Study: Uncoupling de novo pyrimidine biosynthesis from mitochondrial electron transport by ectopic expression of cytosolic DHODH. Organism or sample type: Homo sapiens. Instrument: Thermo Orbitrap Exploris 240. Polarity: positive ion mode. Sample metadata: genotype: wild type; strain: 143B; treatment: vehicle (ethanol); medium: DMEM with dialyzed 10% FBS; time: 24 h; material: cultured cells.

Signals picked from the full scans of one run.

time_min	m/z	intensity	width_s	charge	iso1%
12.95	315.942	1.7e5	151	-	-
12.95	584.819	1.1e5	127	-	-
12.95	411.918	6.9e4	142	-	-
12.96	410.041	1.2e5	165	-	-
12.96	897.149	1.0e5	6	-	-
13.01	284.197	6.1e5	271	-	-
13.01	896.997	9.3e4	8	-	-
13.04	842.035	1.3e5	18	-	-
13.04	833.209	9.0e4	7	-	-
13.05	280.994	2.2e5	152	-	-
13.05	574.827	7.2e4	139	-	-
13.07	397.993	1.1e5	123	-	-
13.07	833.352	6.8e4	13	-	-
13.09	342.212	7.1e4	340	-	-
13.10	777.728	7.1e4	14	-	-
13.12	212.098	1.8e5	6	1	21
13.15	552.845	1.1e5	127	-	-
13.16	255.945	1.7e5	149	-	-
13.16	550.869	1.4e5	129	-	-
13.16	392.915	1.2e5	136	-	-
13.19	257.978	2.0e5	147	-	-
13.19	354.940	1.3e5	117	-	-
13.19	390.882	7.9e4	132	-	-
13.23	75.100	2.1e5	211	-	-
13.23	213.095	8.7e4	15	-	-
13.23	841.618	7.2e4	13	2	101
13.26	273.955	8.3e4	145	-	-
13.27	158.961	1.3e5	134	-	-
13.29	300.202	2.7e5	375	-	-
13.30	353.939	1.2e5	134	-	-
13.30	552.858	1.2e5	107	-	-
13.30	374.905	1.1e5	134	-	-
13.32	212.098	2.1e5	8	-	-
13.32	431.909	8.1e4	133	-	-
13.32	107.070	7.1e4	309	-	-
13.34	213.095	7.1e4	9	-	-
13.37	566.845	1.1e5	119	-	-
13.37	880.827	8.4e4	68	-	-
13.37	222.029	8.3e4	137	-	-
13.38	528.899	9.9e5	121	-	-
13.40	290.944	9.2e4	116	-	-
13.40	585.817	8.9e4	121	1	56
13.43	704.864	2.9e5	105	-	-
13.46	726.846	3.1e5	110	-	-
13.52	393.920	1.1e5	111	-	-
13.52	841.701	9.4e4	8	-	-
13.52	212.101	8.6e4	23	-	-
13.54	212.090	9.2e4	109	-	-
13.55	156.991	2.2e5	245	-	-
13.57	414.863	8.6e4	111	-	-
13.57	111.092	7.1e4	242	-	-
13.62	139.123	1.3e5	217	-	-
13.62	213.095	7.5e4	14	-	-
13.62	588.827	6.8e4	127	-	-
13.65	214.927	7.4e4	143	-	-
13.66	897.147	8.6e4	14	-	-
13.68	259.966	1.3e5	137	-	-
13.68	212.102	8.0e4	14	-	-
13.69	388.182	7.0e4	80	-	-
13.72	285.200	1.0e5	154	-	-
13.74	376.893	9.4e4	106	-	-
13.74	684.203	8.2e4	126	-	-
13.76	178.975	9.8e4	134	-	-
13.76	412.873	7.7e4	140	-	-
13.77	842.119	9.1e4	8	-	-
13.77	833.208	7.1e4	10	-	-
13.80	550.881	1.0e6	132	-	-
13.80	239.967	9.6e4	146	-	-
13.80	572.851	9.0e4	124	-	-
13.82	235.966	2.5e5	132	-	-
13.82	236.909	8.2e4	58	-	-
13.83	193.998	9.9e5	142	-	-
13.83	574.839	1.0e5	68	-	-
13.83	87.092	7.1e4	143	-	-
13.83	213.094	7.0e4	9	-	-
13.85	396.887	1.4e5	135	-	-
13.85	289.237	8.9e4	221	-	-
13.85	302.976	7.9e4	103	-	-
13.85	172.153	7.9e4	338	-	-
13.90	430.837	1.0e5	147	-	-
13.94	748.829	2.5e5	76	-	-
13.96	255.232	8.9e4	341	-	-
13.96	277.927	7.5e4	64	-	-
13.97	398.875	1.2e5	89	-	-
13.97	213.095	6.8e4	10	-	-
13.99	572.863	6.7e5	77	-	-
13.99	842.120	7.0e4	10	-	-
14.01	594.845	4.8e5	16	-	-
14.01	770.811	1.6e5	21	-	-
14.01	420.857	1.0e5	30	-	-
14.02	792.793	1.1e5	11	-	-
14.02	257.948	8.5e4	77	-	-
14.02	294.865	7.3e4	15	-	-
14.04	418.881	1.1e6	9	-	-
14.04	616.827	4.0e5	7	-	-
14.04	638.809	3.2e5	6	-	-
14.04	340.894	1.5e5	7	-	-
14.04	163.133	1.1e5	363	-	-
14.04	814.774	1.0e5	7	-	-
14.04	836.756	9.4e4	4	-	-
14.04	280.914	8.6e4	15	-	-
14.05	440.863	9.5e5	7	-	-
14.05	462.845	7.0e5	7	-	-
14.05	660.791	2.4e5	6	-	-
14.05	682.774	2.0e5	6	-	-
14.05	362.876	1.2e5	7	-	-
14.05	384.858	9.4e4	5	-	-
14.05	560.822	7.1e4	6	-	-
14.07	226.925	3.7e5	6	-	-
14.07	484.827	3.1e5	6	-	-
14.07	546.828	2.2e5	6	-	-
14.07	568.809	1.6e5	5	-	-
14.07	630.810	1.0e5	6	-	-
14.07	164.930	9.7e4	16	-	-
14.07	766.756	9.2e4	4	-	-
14.08	286.881	9.6e5	7	-	-
14.08	326.874	5.6e5	8	-	-
14.08	348.881	2.9e5	7	-	-
14.08	590.791	1.4e5	5	-	-
14.08	652.792	8.1e4	5	-	-
14.08	736.773	8.0e4	5	-	-
14.10	392.845	3.2e5	7	-	-
14.10	370.863	3.0e5	8	-	-
14.10	560.810	1.6e5	7	-	-
14.10	578.847	1.2e5	7	-	-
14.10	432.838	1.2e5	8	-	-
14.12	538.828	2.0e5	8	-	-
14.12	684.811	1.4e5	19	-	-
14.12	666.775	1.3e5	8	-	-
14.12	622.811	1.3e5	6	-	-
14.12	494.839	7.7e4	9	-	-
14.12	790.775	7.7e4	8	-	-
14.12	582.792	7.7e4	10	-	-
14.13	150.112	9.1e4	283	-	-
14.15	72.081	1.5e5	45	-	-
14.19	168.940	9.8e4	5	-	-
14.19	202.922	8.2e4	21	-	-
14.22	314.217	7.5e4	339	-	-
14.24	203.223	1.1e5	15	-	-
14.24	261.121	9.8e4	11	-	-
14.26	316.188	2.4e5	19	-	-
14.27	212.033	3.8e5	20	-	-
14.27	168.941	3.0e5	6	-	-
14.27	371.315	1.5e5	7	-	-
14.27	186.912	1.2e5	7	-	-
14.29	234.077	8.9e5	24	-	-
14.29	432.864	2.3e5	5	-	-
14.29	516.846	2.1e5	28	-	-
14.29	226.928	1.9e5	6	-	-
14.29	494.864	1.6e5	6	-	-
14.29	128.975	1.1e5	5	-	-
14.29	128.942	1.1e5	7	-	-
14.30	398.841	3.0e5	20	-	-
14.30	82.090	1.4e5	5	-	-
14.30	95.219	1.1e5	8	-	-
14.32	128.950	1.2e6	12	-	-
14.32	128.949	5.7e5	11	-	-
14.32	340.868	3.8e5	9	-	-
14.32	897.759	1.8e5	7	-	-
14.35	128.947	3.2e5	19	-	-
14.35	332.869	3.0e5	22	-	-
14.35	85.221	2.8e5	7	-	-
14.35	438.833	1.8e5	15	-	-
14.35	77.643	1.8e5	9	-	-
14.35	488.836	1.7e5	7	-	-
14.35	315.906	1.7e5	7	-	-
14.35	540.849	1.3e5	7	-	-
14.36	320.904	7.5e5	26	-	-
14.36	340.893	5.8e5	25	-	-
14.36	292.876	5.1e5	15	-	-
14.36	158.165	3.3e5	20	-	-
14.36	186.956	3.3e5	28	-	-
14.36	802.816	2.9e5	9	-	-
14.36	274.927	2.8e5	9	-	-
14.36	421.870	2.7e5	23	-	-
14.36	70.755	2.7e5	7	-	-
14.36	289.126	2.4e5	17	-	-
14.36	68.727	2.0e5	10	-	-
14.36	294.873	1.7e5	15	-	-
14.36	644.792	1.7e5	9	-	-
14.36	676.792	1.7e5	7	-	-
14.36	234.868	1.3e5	7	-	-
14.38	866.732	5.5e5	20	-	-
14.38	886.797	2.4e5	21	-	-
14.38	632.830	2.0e5	11	-	-
14.38	129.139	1.7e5	9	-	-
14.38	313.235	1.4e5	8	-	-
14.39	602.349	4.7e5	5	-	-
14.39	834.787	3.3e5	17	-	-
14.39	867.260	2.5e5	7	-	-
14.39	887.269	1.9e5	6	-	-
14.39	95.219	1.8e5	7	-	-
14.39	234.967	1.4e5	9	-	-
14.39	79.725	1.4e5	18	-	-
14.41	173.078	5.4e5	29	-	-
14.41	380.858	4.6e5	15	-	-
14.41	750.805	4.4e5	9	-	-
14.41	85.221	3.3e5	7	-	-
14.41	261.131	3.2e5	33	-	-
14.41	380.891	2.9e5	6	-	-
